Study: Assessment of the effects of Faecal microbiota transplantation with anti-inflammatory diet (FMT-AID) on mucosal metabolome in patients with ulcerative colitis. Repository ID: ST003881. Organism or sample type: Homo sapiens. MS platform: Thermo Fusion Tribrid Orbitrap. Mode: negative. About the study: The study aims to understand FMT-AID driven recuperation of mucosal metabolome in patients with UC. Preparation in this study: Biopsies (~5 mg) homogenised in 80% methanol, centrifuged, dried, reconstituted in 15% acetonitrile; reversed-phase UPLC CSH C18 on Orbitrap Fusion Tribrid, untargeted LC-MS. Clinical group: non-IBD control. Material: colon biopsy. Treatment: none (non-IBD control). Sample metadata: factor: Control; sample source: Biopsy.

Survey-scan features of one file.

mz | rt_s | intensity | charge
258.9160 | 537 | 3.0e4 | -
339.1815 | 537 | 3.0e4 | -
269.1396 | 537 | 2.6e4 | -
302.1975 | 537 | 2.5e4 | -
326.9035 | 537 | 2.1e4 | -
112.9875 | 537 | 2.1e4 | -
130.9288 | 537 | 1.6e4 | -
116.9308 | 537 | 1.5e4 | -
231.0041 | 537 | 1.3e4 | -
112.9883 | 537 | 1.2e4 | -
411.2391 | 537 | 1.0e4 | -
458.8618 | 537 | 1.0e4 | -
68.9956 | 537 | 9.6e3 | -
249.9640 | 537 | 9.3e3 | -
103.0035 | 537 | 7.7e3 | -
188.9331 | 537 | 6.3e3 | -
192.9288 | 539 | 1.1e5 | -
183.1026 | 539 | 5.7e4 | -
154.9904 | 539 | 4.7e4 | -
240.0515 | 539 | 3.2e4 | -
198.9316 | 539 | 2.6e4 | -
379.1563 | 539 | 2.2e4 | -
451.2552 | 539 | 2.1e4 | -
396.8913 | 539 | 2.0e4 | -
213.0153 | 539 | 2.0e4 | -
393.1721 | 539 | 1.7e4 | -
315.1275 | 539 | 1.3e4 | -
311.9345 | 539 | 1.1e4 | -
176.9520 | 539 | 9.4e3 | -
246.5768 | 539 | 9.0e3 | -
231.0357 | 539 | 8.1e3 | -
111.0086 | 539 | 8.1e3 | -
266.0532 | 539 | 7.1e3 | -
316.1351 | 539 | 6.6e3 | -
132.9424 | 540 | 3.6e4 | -
166.0509 | 540 | 3.5e4 | -
91.0132 | 540 | 3.1e4 | -
287.1502 | 540 | 2.9e4 | -
209.1184 | 540 | 2.0e4 | -
112.9990 | 540 | 1.6e4 | -
133.0141 | 540 | 7.2e3 | -
365.1406 | 540 | 6.3e3 | -
395.1825 | 542 | 1.0e5 | -
353.1608 | 542 | 8.5e4 | -
253.1083 | 542 | 6.5e4 | -
225.1133 | 542 | 5.4e4 | -
209.0820 | 542 | 3.6e4 | -
166.9985 | 542 | 1.9e4 | -
283.1553 | 542 | 1.4e4 | -
131.9472 | 542 | 1.4e4 | -
100.9258 | 542 | 1.1e4 | -
299.1866 | 542 | 1.1e4 | -
257.9191 | 542 | 9.5e3 | -
341.1606 | 542 | 9.0e3 | -
116.9310 | 542 | 8.7e3 | -
483.2350 | 544 | 6.8e4 | 1
527.2503 | 544 | 2.4e4 | -
365.1971 | 544 | 1.6e4 | -
221.1184 | 544 | 1.3e4 | -
299.0311 | 544 | 1.2e4 | -
255.1603 | 544 | 1.2e4 | -
403.1037 | 544 | 1.1e4 | -
112.9878 | 544 | 1.1e4 | -
309.1747 | 544 | 8.4e3 | -
205.0870 | 544 | 7.9e3 | -
179.0713 | 546 | 7.3e4 | -
407.2056 | 546 | 5.4e4 | 1
327.1352 | 546 | 2.7e4 | -
417.2133 | 546 | 2.2e4 | -
287.6120 | 546 | 1.6e4 | -
197.0203 | 546 | 1.5e4 | -
224.0620 | 546 | 1.4e4 | -
281.1761 | 546 | 1.3e4 | -
215.0514 | 546 | 1.1e4 | -
233.0820 | 546 | 1.1e4 | -
130.9289 | 546 | 1.0e4 | -
169.0869 | 548 | 7.9e4 | -
325.1661 | 548 | 6.0e4 | -
129.9362 | 548 | 3.9e4 | -
235.0977 | 548 | 2.7e4 | -
313.2022 | 548 | 2.4e4 | -
404.2655 | 548 | 1.4e4 | -
475.1957 | 548 | 1.1e4 | -
480.3098 | 548 | 8.9e3 | -
231.9318 | 549 | 1.0e5 | -
370.2317 | 549 | 8.8e4 | -
173.9261 | 549 | 6.2e4 | -
431.1714 | 549 | 5.4e4 | -
173.1183 | 549 | 4.3e4 | -
316.2131 | 549 | 3.2e4 | -
271.1553 | 549 | 2.7e4 | -
289.0695 | 549 | 2.2e4 | -
255.0727 | 549 | 1.9e4 | -
405.2050 | 549 | 1.8e4 | -
267.0877 | 549 | 1.7e4 | -
373.2596 | 549 | 1.5e4 | -
203.1289 | 549 | 1.4e4 | -
169.0142 | 549 | 1.0e4 | -
90.9954 | 549 | 9.5e3 | -
248.0777 | 549 | 7.0e3 | -
393.1666 | 551 | 5.1e4 | -
241.1446 | 551 | 4.9e4 | -
291.1603 | 551 | 4.6e4 | -
419.1845 | 551 | 4.1e4 | -
417.1896 | 551 | 4.1e4 | -
383.2078 | 551 | 4.0e4 | -
446.2035 | 551 | 3.2e4 | -
237.1135 | 551 | 3.2e4 | -
625.2619 | 551 | 2.9e4 | -
244.9717 | 551 | 2.8e4 | -
473.2393 | 551 | 2.0e4 | -
375.2754 | 551 | 1.5e4 | -
98.0246 | 551 | 8.2e3 | -
297.1709 | 551 | 8.0e3 | -
130.9835 | 551 | 6.5e3 | -
225.1497 | 553 | 5.2e4 | -
294.1712 | 553 | 4.5e4 | -
218.9723 | 553 | 2.0e4 | -
199.1340 | 553 | 1.6e4 | -
84.9905 | 553 | 1.2e4 | -
259.1553 | 553 | 1.1e4 | -
159.9792 | 553 | 9.6e3 | -
114.0195 | 553 | 6.0e3 | -
137.0355 | 553 | 5.2e3 | -
227.1290 | 555 | 7.1e4 | 1
411.2391 | 555 | 4.8e4 | -
204.9566 | 555 | 2.8e4 | -
289.1059 | 555 | 2.3e4 | -
126.9791 | 555 | 9.7e3 | -
154.0509 | 555 | 9.1e3 | -
309.1533 | 555 | 6.7e3 | -
154.9741 | 556 | 9.6e4 | -
249.1134 | 556 | 8.6e4 | 1
146.9385 | 556 | 5.1e4 | -
435.2003 | 556 | 4.3e4 | -
90.9941 | 556 | 3.4e4 | -
431.2289 | 556 | 3.3e4 | -
319.1165 | 556 | 3.1e4 | -
399.2026 | 556 | 2.3e4 | -
297.1347 | 556 | 1.2e4 | -
201.0557 | 556 | 1.1e4 | -
288.9367 | 556 | 9.8e3 | -
255.2331 | 556 | 9.4e3 | -
415.2341 | 556 | 9.3e3 | -
89.0259 | 556 | 8.3e3 | -
273.1903 | 556 | 8.1e3 | -
166.9941 | 556 | 7.4e3 | -
184.0615 | 556 | 7.4e3 | -
226.9661 | 558 | 4.8e4 | -
437.2159 | 558 | 3.6e4 | 1
304.2131 | 558 | 2.1e4 | -
294.1841 | 558 | 1.5e4 | -
180.8996 | 558 | 1.4e4 | -
451.2318 | 558 | 1.4e4 | -
101.9413 | 558 | 1.0e4 | -
237.0618 | 558 | 8.3e3 | -
159.0298 | 558 | 7.6e3 | -
271.2281 | 558 | 6.8e3 | -
154.9961 | 558 | 6.7e3 | -
383.2441 | 560 | 9.5e4 | 1
177.0920 | 560 | 6.0e4 | -
155.1076 | 560 | 1.6e4 | -
162.9823 | 560 | 1.4e4 | -
112.0232 | 560 | 1.1e4 | -
179.1077 | 560 | 1.1e4 | -
180.0666 | 560 | 9.8e3 | -
197.0092 | 560 | 7.9e3 | -
205.0870 | 560 | 7.0e3 | -
315.1967 | 562 | 1.1e5 | -
269.1396 | 562 | 9.6e4 | -
431.1714 | 562 | 5.8e4 | -
397.2208 | 562 | 4.7e4 | -
473.2393 | 562 | 4.6e4 | -
327.2178 | 562 | 3.5e4 | -
426.2265 | 562 | 2.5e4 | -
457.2444 | 562 | 2.2e4 | -
409.2235 | 562 | 2.2e4 | -
257.1759 | 562 | 7.6e3 | -
387.1946 | 564 | 1.1e5 | -
173.1183 | 564 | 9.2e4 | -
646.1889 | 564 | 6.8e4 | -
451.1432 | 564 | 5.8e4 | -
209.0820 | 564 | 4.4e4 | -
91.0134 | 564 | 3.8e4 | -
233.1184 | 564 | 3.1e4 | -
441.2495 | 564 | 2.8e4 | -
377.1583 | 564 | 2.2e4 | -
187.9418 | 564 | 1.8e4 | -
195.0663 | 564 | 1.1e4 | -
337.1660 | 564 | 1.0e4 | -
446.2033 | 565 | 9.9e4 | -
421.2213 | 565 | 6.4e4 | 1
247.1705 | 565 | 5.6e4 | -
383.2078 | 565 | 4.4e4 | -
195.1027 | 565 | 3.0e4 | -
185.1183 | 565 | 2.7e4 | -
467.2399 | 565 | 2.5e4 | -
267.0439 | 565 | 2.3e4 | -
239.0597 | 565 | 2.2e4 | -
404.2652 | 565 | 2.0e4 | -
393.2282 | 565 | 1.4e4 | -
238.0776 | 565 | 1.4e4 | -
232.9319 | 565 | 1.3e4 | -
159.9468 | 565 | 1.3e4 | -
301.1658 | 565 | 1.2e4 | -
297.0474 | 565 | 1.1e4 | -
130.9278 | 565 | 8.2e3 | -
499.1642 | 567 | 9.2e4 | -
229.0452 | 567 | 5.1e4 | -
223.1341 | 567 | 4.0e4 | -
241.1446 | 567 | 3.5e4 | -
267.1604 | 567 | 3.0e4 | -
256.1919 | 569 | 9.3e4 | -
464.2767 | 569 | 8.4e4 | 1
191.1077 | 569 | 8.2e4 | -
785.4746 | 569 | 6.8e4 | 1
394.2965 | 569 | 5.8e4 | -
451.2452 | 569 | 2.5e4 | -
105.0623 | 569 | 2.5e4 | -
341.1606 | 569 | 1.7e4 | -
164.9272 | 569 | 1.7e4 | -
492.1808 | 571 | 8.2e4 | 1
310.9312 | 571 | 7.4e4 | -
316.9480 | 571 | 4.9e4 | -
700.4370 | 571 | 4.8e4 | 1
686.4215 | 571 | 4.7e4 | 1
378.9185 | 571 | 4.0e4 | -
504.2020 | 571 | 3.4e4 | -
331.1917 | 571 | 2.7e4 | -
640.4004 | 571 | 2.3e4 | -
328.9039 | 571 | 2.3e4 | -
252.0879 | 571 | 2.3e4 | -
714.4527 | 571 | 2.2e4 | -
384.9355 | 571 | 2.0e4 | -
672.4050 | 571 | 1.5e4 | -
218.9635 | 571 | 1.5e4 | -
372.9017 | 571 | 1.3e4 | -
396.8911 | 571 | 1.3e4 | -
446.9057 | 571 | 1.2e4 | -
311.1860 | 572 | 5.2e4 | -
315.1814 | 572 | 4.0e4 | -
211.1340 | 572 | 3.5e4 | -
260.9164 | 572 | 3.1e4 | -
148.9389 | 572 | 1.2e4 | -
298.9842 | 572 | 1.0e4 | -
377.1582 | 574 | 9.3e4 | -
227.1290 | 574 | 6.9e4 | -
255.0795 | 574 | 4.8e4 | -
209.1547 | 574 | 4.4e4 | -
220.1468 | 574 | 3.6e4 | -
429.1507 | 574 | 3.4e4 | -
397.2596 | 574 | 2.6e4 | -
232.5611 | 574 | 2.3e4 | -
293.2323 | 574 | 1.4e4 | -
104.9537 | 574 | 1.2e4 | -
311.1503 | 574 | 8.8e3 | -
210.0772 | 576 | 9.9e4 | -
329.1526 | 576 | 6.6e4 | -
355.1764 | 576 | 5.0e4 | -
195.1390 | 576 | 4.5e4 | -
447.1661 | 576 | 3.0e4 | -
356.1714 | 576 | 2.8e4 | -
337.1660 | 576 | 2.4e4 | -
198.9316 | 576 | 2.3e4 | -
378.1536 | 576 | 2.1e4 | -
287.1865 | 576 | 2.0e4 | -
393.1013 | 576 | 2.0e4 | -
160.9354 | 576 | 1.7e4 | -
299.1865 | 576 | 1.6e4 | -
184.9159 | 576 | 1.2e4 | -
233.0573 | 576 | 1.2e4 | -
217.1446 | 576 | 1.1e4 | -
299.9193 | 576 | 9.4e3 | -
401.1945 | 578 | 6.6e4 | -
339.1816 | 578 | 6.0e4 | -
280.0828 | 578 | 5.2e4 | -
462.2991 | 578 | 5.0e4 | 1
325.2020 | 578 | 2.6e4 | -
377.2335 | 578 | 2.3e4 | -
279.1596 | 578 | 2.0e4 | -
338.2338 | 578 | 1.8e4 | -
469.2268 | 578 | 1.5e4 | -
464.3147 | 578 | 1.5e4 | -
436.2830 | 578 | 1.5e4 | -
427.2164 | 578 | 1.5e4 | -
287.6120 | 578 | 1.4e4 | -
325.1484 | 578 | 1.2e4 | -
461.1589 | 578 | 8.5e3 | -
169.1233 | 579 | 6.5e4 | -
307.1917 | 579 | 5.9e4 | -
784.3459 | 579 | 5.4e4 | -
215.1290 | 579 | 5.2e4 | -
355.2491 | 579 | 4.1e4 | -
90.9936 | 579 | 3.3e4 | -
102.9566 | 579 | 3.2e4 | -
262.9118 | 579 | 1.2e4 | -
297.1710 | 579 | 1.2e4 | -
333.1356 | 579 | 1.2e4 | -
379.2491 | 581 | 9.7e4 | 1
224.0929 | 581 | 2.6e4 | -
331.2492 | 581 | 2.4e4 | -
172.9579 | 581 | 2.1e4 | -
227.1654 | 583 | 1.1e5 | -
231.1603 | 583 | 1.1e5 | -
413.2180 | 583 | 6.6e4 | -
425.3023 | 583 | 6.4e4 | 1
343.1399 | 583 | 6.2e4 | -
399.2025 | 583 | 5.9e4 | -
451.2706 | 583 | 5.1e4 | -
236.0929 | 583 | 4.4e4 | -
491.2290 | 583 | 3.7e4 | -
357.2648 | 583 | 3.5e4 | -
91.0129 | 583 | 3.0e4 | -
295.1556 | 583 | 2.3e4 | -
326.2339 | 583 | 1.7e4 | -
295.2281 | 583 | 1.5e4 | -
229.1810 | 585 | 2.8e4 | -
329.1971 | 585 | 9.7e3 | -
435.2669 | 587 | 8.6e4 | -
173.5384 | 587 | 5.7e4 | -
297.1860 | 587 | 5.0e4 | -
387.1945 | 587 | 2.4e4 | -
435.2861 | 587 | 1.1e4 | -
431.1844 | 588 | 8.3e4 | -
307.1550 | 588 | 1.7e4 | -
237.1497 | 590 | 4.3e4 | -
532.2892 | 590 | 2.9e4 | -
201.1133 | 590 | 1.0e4 | -
267.1236 | 592 | 1.1e5 | -
222.0772 | 592 | 5.3e4 | -
311.1857 | 592 | 3.8e4 | -
249.1133 | 592 | 2.6e4 | -
359.2227 | 592 | 1.9e4 | -
182.0458 | 592 | 9.4e3 | -
451.1636 | 594 | 5.4e4 | -
241.1446 | 594 | 4.5e4 | -
469.3647 | 594 | 4.0e4 | -
636.3497 | 594 | 3.1e4 | -
432.1611 | 594 | 2.4e4 | -
717.4380 | 594 | 1.9e4 | -
269.1760 | 594 | 1.9e4 | -
601.3263 | 594 | 1.6e4 | -
439.2077 | 594 | 1.5e4 | -
529.3132 | 594 | 1.3e4 | -
301.2024 | 594 | 1.3e4 | -
506.3254 | 594 | 1.2e4 | -
295.1124 | 594 | 1.2e4 | -
558.3337 | 594 | 1.1e4 | -
501.1785 | 594 | 1.0e4 | -
480.3276 | 594 | 1.0e4 | -
471.2423 | 596 | 1.2e5 | -
371.2204 | 596 | 7.9e4 | 1
450.2991 | 596 | 6.8e4 | 1
374.3276 | 596 | 3.9e4 | -
537.3262 | 596 | 2.9e4 | -
313.0787 | 596 | 2.9e4 | -
365.2333 | 596 | 2.2e4 | -
453.1592 | 596 | 1.9e4 | -
193.0999 | 596 | 1.8e4 | -
580.2352 | 596 | 1.7e4 | -
281.1759 | 596 | 1.6e4 | -
449.1633 | 596 | 1.5e4 | -
395.2205 | 596 | 1.4e4 | -
498.2893 | 596 | 1.3e4 | -
418.1816 | 596 | 1.2e4 | -
548.2973 | 597 | 9.2e4 | 1
201.1496 | 597 | 6.7e4 | -
433.1911 | 597 | 5.8e4 | 1
343.2126 | 597 | 3.2e4 | -
376.9854 | 597 | 2.4e4 | -
287.2230 | 597 | 2.4e4 | -
690.3961 | 597 | 2.0e4 | 1
195.1390 | 597 | 1.4e4 | -
448.1560 | 597 | 1.2e4 | -
422.1324 | 597 | 1.1e4 | -
265.1810 | 597 | 9.5e3 | -
239.1290 | 599 | 1.1e5 | 1
403.1583 | 599 | 1.1e5 | 1
243.1967 | 599 | 7.0e4 | -
334.0909 | 599 | 4.1e4 | -
490.1664 | 599 | 3.5e4 | 1
300.2546 | 599 | 2.8e4 | -
327.1639 | 599 | 2.7e4 | -
349.2384 | 599 | 2.0e4 | -
303.2435 | 599 | 1.9e4 | -
480.3300 | 599 | 1.6e4 | -
130.9283 | 599 | 1.2e4 | -
112.9990 | 599 | 1.2e4 | -
417.2140 | 599 | 1.1e4 | -
332.7601 | 601 | 3.8e4 | -
345.1685 | 601 | 2.5e4 | -
339.2097 | 601 | 2.0e4 | -
172.9579 | 601 | 1.7e4 | -
451.2727 | 601 | 1.6e4 | -
607.4734 | 601 | 1.5e4 | -
194.9058 | 601 | 1.3e4 | -
616.2849 | 601 | 1.3e4 | -
138.0559 | 601 | 9.8e3 | -
313.2385 | 603 | 1.2e5 | 1
255.2331 | 603 | 8.2e4 | -
